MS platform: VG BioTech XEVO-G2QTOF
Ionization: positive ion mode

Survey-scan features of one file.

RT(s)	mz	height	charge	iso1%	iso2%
88	201.955	3.1e2	-	-	-
89	131.952	4.5e1	-	-	-
89	155.946	4.1e1	-	-	-
90	145.965	4.2e1	-	-	-
90	393.986	1.9e2	-	-	-
309	491.166	3.6e2	1	23	-
332	509.165	4.4e1	-	-	-
332	565.219	6.5e1	-	-	-
334	565.207	2.0e2	-	-	-
352	483.202	4.0e2	-	-	-
352	511.191	1.1e2	-	-	-
652	267.274	3.6e1	-	-	-
674	149.934	1.5e2	-	-	-
677	108.903	5.8e1	-	-	-
679	149.930	1.5e2	-	-	-
695	149.932	1.2e2	-	-	-
699	147.931	1.4e2	-	-	-
726	149.931	1.4e2	-	-	-
738	108.902	5.6e1	-	-	-
791	113.961	2.6e1	-	-	-
801	141.959	1.8e2	-	-	-
806	141.955	9.6e1	-	-	-
